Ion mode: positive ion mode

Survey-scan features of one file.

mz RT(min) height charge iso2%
647.617 17.61 1.1e2 - -
537.929 17.61 4.5e1 - -
635.875 17.61 2.5e1 - -
677.665 17.62 8.7e1 - -
407.331 17.62 2.5e1 - -
706.691 17.63 1.1e2 - -
522.506 17.63 9.1e1 - -
699.672 17.63 6.5e1 - -
1142.739 17.63 5.0e1 - -
741.672 17.63 3.5e1 - -
1586.659 17.64 2.9e1 - -
481.455 17.64 2.1e1 - -
809.858 17.65 7.9e1 - -
1382.757 17.65 5.9e1 - -
1246.773 17.66 9.0e1 - -
1006.780 17.66 5.5e1 - -
1074.774 17.66 5.5e1 - -
401.945 17.66 4.9e1 - -
757.713 17.66 3.2e1 - -
294.944 17.66 2.7e1 - -
614.565 17.67 1.0e2 - -
741.894 17.67 6.9e1 - -
652.668 17.67 1.1e2 - -
708.692 17.67 8.7e1 - -
716.692 17.67 8.3e1 - -
654.624 17.67 8.2e1 - -
709.671 17.67 7.2e1 - -
870.790 17.67 6.5e1 - -
544.497 17.67 5.5e1 - -
265.971 17.68 1.0e2 - -
512.509 17.68 7.6e1 - -
549.515 17.68 6.9e1 - -
535.494 17.68 5.3e1 - -
537.921 17.68 5.1e1 - -
556.461 17.68 4.2e1 - -
543.467 17.68 3.7e1 - -
653.681 17.69 7.8e1 - -
506.475 17.69 5.0e1 - -
775.701 17.69 3.0e1 - -
656.606 17.70 9.9e1 - -
714.675 17.70 7.9e1 - -
1586.622 17.70 3.1e1 - -
1353.762 17.70 2.9e1 - -
587.530 17.71 8.0e1 - -
713.671 17.71 7.6e1 - -
532.480 17.71 6.3e1 - -
574.532 17.72 9.9e1 - -
549.525 17.72 7.7e1 - -
556.567 17.72 6.8e1 - -
742.691 17.72 6.7e1 - -
531.467 17.72 5.5e1 - -
514.541 17.72 4.3e1 - -
603.557 17.72 1.2e2 - -
704.698 17.72 1.1e2 - -
577.552 17.72 1.0e2 - -
694.714 17.72 9.5e1 - -
706.715 17.72 9.5e1 - -
693.696 17.72 8.2e1 - -
508.491 17.72 8.2e1 - -
601.545 17.72 8.1e1 - -
938.803 17.72 5.2e1 - -
659.623 17.73 1.1e2 - -
563.537 17.73 9.9e1 - -
670.635 17.73 8.8e1 - -
512.526 17.73 7.1e1 - -
569.592 17.73 6.7e1 - -
945.876 17.73 5.1e1 - -
494.477 17.73 4.9e1 - -
524.522 17.74 1.0e2 - -
565.552 17.74 1.0e2 - -
643.602 17.74 9.8e1 - -
615.563 17.74 9.0e1 - -
611.615 17.74 8.6e1 - -
697.649 17.74 6.6e1 - -
768.739 17.74 3.3e1 - -
589.556 17.75 9.3e1 - -
703.665 17.75 8.9e1 - -
698.663 17.75 8.3e1 - -
729.705 17.75 5.2e1 - -
626.596 17.76 1.0e2 - -
553.546 17.76 8.6e1 - -
754.724 17.76 5.5e1 - -
588.552 17.77 1.2e2 - -
661.645 17.77 1.1e2 - -
602.560 17.77 1.1e2 - -
705.688 17.77 8.8e1 - -
537.517 17.77 7.5e1 - -
715.684 17.77 7.0e1 - -
726.693 17.77 5.9e1 - -
739.678 17.77 4.9e1 - -
628.584 17.78 1.1e2 - -
671.625 17.78 9.0e1 - -
535.506 17.78 7.4e1 - -
559.494 17.78 6.6e1 - -
480.446 17.78 5.1e1 - -
579.567 17.78 1.1e2 - -
560.517 17.78 9.7e1 - -
146.986 17.78 8.5e1 - -
115.091 17.78 8.2e1 - -
103.959 17.78 6.0e1 - -
567.561 17.79 1.1e2 - -
129.996 17.79 3.2e1 - -
105.962 17.81 1.1e2 - -
224.990 17.82 2.8e1 - -
103.508 17.83 8.2e1 - -
109.964 17.83 5.1e1 - -
178.994 17.83 4.9e1 - -
165.992 17.83 6.8e1 - -
139.928 17.83 6.1e1 - -
259.887 17.84 7.2e1 - -
108.964 17.84 3.3e1 - -
140.960 17.85 6.2e1 - -
126.970 17.88 3.3e1 - -
169.985 17.89 8.8e1 - -
174.961 17.90 1.2e2 - -
242.892 17.90 7.1e1 - -
183.986 17.91 3.8e1 - -
566.720 17.91 2.1e1 - -
127.964 17.91 1.8e1 - -
163.995 17.92 4.3e1 - -
159.975 17.93 9.6e1 - -
114.971 17.93 8.6e1 - -
172.000 17.94 7.3e1 - -
109.023 17.94 2.7e1 - -
260.884 17.94 2.6e1 - -
124.965 17.94 1.6e1 - -
136.473 17.94 1.2e1 - -
110.522 17.94 5.9e1 - -
445.779 17.94 1.5e1 - -
194.932 17.95 1.4e1 - -
147.974 17.96 8.7e1 - -
144.988 17.96 6.1e1 - -
112.016 17.96 3.8e1 - -
129.973 17.96 1.4e1 - -
417.780 17.96 1.0e1 - -
385.830 17.97 8.0e1 - -
133.972 17.97 2.8e1 - -
125.963 17.97 1.8e1 - -
134.478 17.98 3.2e1 - -
125.475 17.98 3.1e1 - -
210.931 17.99 4.9e1 - -
439.788 17.99 2.7e1 - -
131.978 17.99 2.5e1 - -
539.707 17.99 1.8e1 - -
114.967 18.00 8.2e1 - -
259.888 18.00 3.7e1 - -
153.003 18.00 2.9e1 - -
263.886 18.00 2.3e1 - -
185.966 18.01 7.4e1 - -
143.964 18.01 3.9e1 - -
155.994 18.01 3.0e1 - -
242.887 18.01 1.2e1 - -
305.878 18.02 7.9e1 - -
149.962 18.02 4.8e1 - -
117.934 18.02 1.8e1 - -
148.981 18.02 1.0e1 - -
310.858 18.03 6.6e1 - -
560.673 18.03 1.9e1 - -
144.979 18.04 3.8e1 - -
287.896 18.05 1.1e2 - -
165.453 18.05 6.9e1 - -
408.790 18.05 4.9e1 - -
415.765 18.05 4.1e1 - -
236.952 18.05 3.6e1 - -
165.986 18.05 1.7e1 - -
142.969 18.06 9.3e1 - -
115.969 18.06 5.8e1 - -
350.871 18.06 2.2e1 - -
276.894 18.07 3.4e1 - -
306.877 18.07 1.8e1 - -
310.860 18.08 5.1e1 - -
143.967 18.08 5.1e1 - -
159.974 18.09 1.0e2 - -
142.966 18.09 7.5e1 - -
108.966 18.09 1.3e1 - -
428.779 18.09 1.0e1 - -
115.973 18.10 4.5e1 - -
579.653 18.10 1.5e1 - -
122.973 18.10 1.1e1 - -
124.962 18.10 1.0e1 - -
259.878 18.12 3.4e1 - -
305.865 18.13 3.7e1 - -
131.937 18.14 2.2e1 - -
191.937 18.14 1.0e1 - -
186.965 18.15 8.1e1 - -
114.969 18.15 7.3e1 - -
165.451 18.15 3.6e1 - -
263.872 18.16 3.1e1 - -
112.959 18.16 2.5e1 - -
605.640 18.16 1.1e1 - -
249.396 18.16 9.1e0 - -
648.628 18.16 6.1e0 - -
105.959 18.17 8.1e0 - -
474.779 18.17 7.1e0 - -
125.971 18.18 1.3e1 - -
176.975 18.20 1.0e1 - -
108.969 18.20 9.1e0 - -
138.987 18.20 9.1e0 - -
225.897 18.21 8.1e0 - -
412.761 18.21 1.2e1 - -
276.924 18.21 1.1e1 - -
217.888 18.21 9.1e0 - -
109.959 18.21 5.1e0 - -
153.945 18.22 1.4e1 - -
133.932 18.22 9.1e0 - -
515.708 18.23 1.2e1 - -
380.786 18.23 3.0e0 - -
139.972 18.24 5.4e1 - -
147.987 18.24 8.6e0 - -
113.017 18.24 4.6e0 - -
293.857 18.27 3.1e1 - -
102.088 18.27 4.2e0 - -
246.870 18.27 7.0e1 - -
385.835 18.27 1.4e1 - -
110.016 18.28 2.4e1 - -
126.979 18.28 1.7e1 - -
311.857 18.28 9.1e0 - -
114.071 18.28 7.1e0 - -
652.642 18.28 7.0e0 - -
108.960 18.28 6.1e0 - -
191.944 18.29 8.1e0 - -
258.893 18.30 6.9e1 - -
116.969 18.30 3.0e0 - -
262.860 18.31 9.4e0 - -
111.026 18.32 3.2e1 - -
451.794 18.32 8.1e0 - -
112.961 18.34 2.4e1 - -
137.966 18.34 8.4e0 - -
287.884 18.35 2.2e1 - -
107.954 18.35 1.1e1 - -
115.969 18.36 2.2e1 - -
110.023 18.36 2.0e1 - -
140.959 18.37 1.2e1 - -
100.935 18.37 1.1e1 - -
159.971 18.38 4.5e1 - -
149.956 18.38 1.2e1 - -
276.925 18.38 1.2e1 - -
142.960 18.38 3.5e1 - -
303.887 18.38 1.4e1 - -
135.948 18.39 1.3e1 - -
211.938 18.39 6.1e0 - -
101.961 18.40 3.9e0 - -
210.927 18.41 1.0e1 - -
111.976 18.42 2.9e1 - -
112.953 18.42 1.2e1 - -
107.949 18.42 1.1e1 - -
129.043 18.42 5.1e0 - -
258.893 18.43 5.0e1 - -
101.052 18.43 5.1e0 - -
109.960 18.43 3.0e0 - -
131.983 18.45 7.1e0 - -
129.043 18.45 5.1e0 - -
210.933 18.46 1.0e1 - -
646.647 18.47 2.0e0 - -
145.932 18.48 3.0e1 - -
139.968 18.49 3.8e1 - -
414.754 18.49 1.5e1 - -
100.930 18.49 9.1e0 - -
144.993 18.49 5.7e0 - -
642.624 18.49 2.0e0 - -
106.988 18.49 2.0e0 - -
102.091 18.51 4.1e0 - -
193.933 18.52 3.4e1 - -
217.858 18.52 1.0e1 - -
490.721 18.52 2.0e0 - -
186.969 18.53 4.2e1 - -
197.923 18.53 5.1e0 - -
245.882 18.54 4.1e0 - -
126.967 18.54 9.4e0 - -
398.787 18.54 6.1e0 - -
114.970 18.55 1.9e1 - -
337.851 18.56 4.1e0 - -
523.666 18.56 4.1e0 - -
149.953 18.57 1.5e1 - -
125.984 18.57 5.1e0 - -
481.725 18.57 3.0e0 - -
137.962 18.58 9.1e0 - -
140.970 18.58 8.9e0 - -
131.932 18.58 8.1e0 - -
131.964 18.60 6.1e0 - -
149.034 18.60 8.1e0 - -
163.117 18.62 6.1e0 - -
241.889 18.63 9.1e0 - -
159.972 18.64 2.6e1 - -
124.959 18.64 3.0e0 - -
149.968 18.65 7.1e0 - -
272.871 18.66 4.1e0 - -
142.970 18.67 2.3e1 - -
114.957 18.67 8.1e0 - -
136.963 18.67 4.1e0 - -
137.979 18.67 3.0e0 - -
118.945 18.68 4.8e1 - -
241.877 18.68 1.2e1 - -
263.867 18.69 1.5e1 - -
143.963 18.70 3.7e1 - -
101.973 18.70 5.1e0 - -
101.957 18.71 4.1e0 - -
182.967 18.71 1.1e1 - -
128.956 18.72 4.9e1 - -
163.103 18.72 9.1e0 - -
391.261 18.72 3.0e0 - -
101.047 18.73 3.0e0 - -
107.954 18.74 1.7e1 - -
111.028 18.74 1.5e1 - -
126.986 18.74 3.0e0 - -
100.935 18.75 1.6e1 1 -
149.963 18.75 6.1e0 - -
414.714 18.75 5.1e0 - -
137.981 18.76 6.1e0 - -
118.945 18.77 4.8e1 - -
195.918 18.77 1.2e1 - -
158.966 18.78 6.8e1 - -
193.936 18.78 1.6e1 - -
114.070 18.78 1.0e1 - -
111.039 18.78 8.1e0 - -
129.039 18.78 6.1e0 - -
102.965 18.79 3.0e0 - -
271.876 18.79 2.0e0 - -
128.958 18.82 3.5e1 - -
201.011 18.83 2.0e0 - -
135.953 18.85 3.0e1 - -
258.885 18.86 2.1e1 - -
118.948 18.87 5.4e1 - -
107.951 18.87 2.2e1 - -
480.743 18.88 3.0e0 - -
101.043 18.90 6.8e0 - -
135.951 18.93 3.3e1 - -
184.987 18.93 4.1e0 - -
158.969 18.93 6.4e1 - -
128.953 18.93 2.6e1 - -
171.155 18.93 5.1e0 - -
138.985 18.94 2.0e0 - -
170.914 18.95 5.1e0 - -
146.942 18.96 2.0e1 - -
115.939 18.96 4.1e0 - -
159.974 18.97 1.2e1 - -
258.895 18.98 2.0e1 - -
163.950 18.99 1.8e1 - -
156.978 18.99 5.9e0 - -
118.944 19.00 4.7e1 - -
139.034 19.01 6.1e0 - -
243.889 19.01 4.1e0 - -
139.974 19.02 1.6e1 - -
100.931 19.02 1.2e1 - -
182.983 19.02 1.0e1 - -
338.844 19.03 4.5e0 - -
123.974 19.04 2.0e0 - -
273.905 19.04 3.0e0 - -
145.940 19.05 4.3e1 - -
203.026 19.05 3.0e0 - -
135.949 19.07 3.5e1 - -
131.973 19.07 6.1e0 - -
260.884 19.07 5.1e0 - -
466.703 19.08 2.0e0 - -
408.816 19.09 9.4e0 - -
131.936 19.09 3.0e0 - -
195.916 19.10 5.3e0 - -
100.937 19.11 2.0e1 - -
415.767 19.12 5.1e0 - -
101.040 19.12 3.7e0 - -
101.937 19.12 3.0e0 - -
140.962 19.13 4.1e0 - -
117.939 19.14 4.2e1 - -
158.969 19.15 6.0e1 - -
144.953 19.15 7.1e0 - -
155.975 19.15 3.0e0 - -
114.076 19.16 8.1e0 - -
111.033 19.16 7.1e0 - -
151.950 19.17 9.3e0 - -
149.042 19.18 1.4e1 - -
115.961 19.18 7.1e0 - -
135.951 19.20 3.7e1 - -
159.975 19.20 1.4e1 - -
182.966 19.20 1.5e1 - -
118.946 19.23 5.6e1 - -
263.858 19.23 1.2e1 - -
128.955 19.24 3.6e1 - -
139.035 19.24 8.3e0 - -
148.935 19.24 2.0e0 - -
158.966 19.25 6.1e1 - -
184.981 19.26 3.0e0 - -
114.977 19.27 1.2e1 - -
114.077 19.27 8.1e0 - -
158.963 19.28 5.2e1 - -
126.940 19.28 6.1e0 - -
213.922 19.28 3.0e0 - -
107.076 19.29 4.1e0 - -
105.968 19.29 4.1e0 - -
117.938 19.30 3.6e1 - -
106.995 19.30 4.1e0 - -
119.054 19.31 3.0e0 - -
139.962 19.31 1.2e1 - -
128.954 19.33 4.0e1 - -
112.953 19.33 7.1e0 - -
133.940 19.33 5.1e0 - -
160.992 19.34 3.0e0 - -
158.967 19.35 6.6e1 - -
102.088 19.35 6.1e0 - -
145.939 19.37 3.6e1 - -
112.965 19.37 4.1e0 - -
128.949 19.38 2.4e1 - -
152.977 19.39 2.0e0 - -
101.968 19.40 4.1e0 - -
165.053 19.41 3.0e0 - -
111.019 19.42 5.0e0 - -
101.042 19.43 4.1e0 - -
111.032 19.44 1.2e1 - -
116.967 19.46 4.1e0 - -
111.981 19.46 3.0e0 - -
149.938 19.46 2.0e0 - -
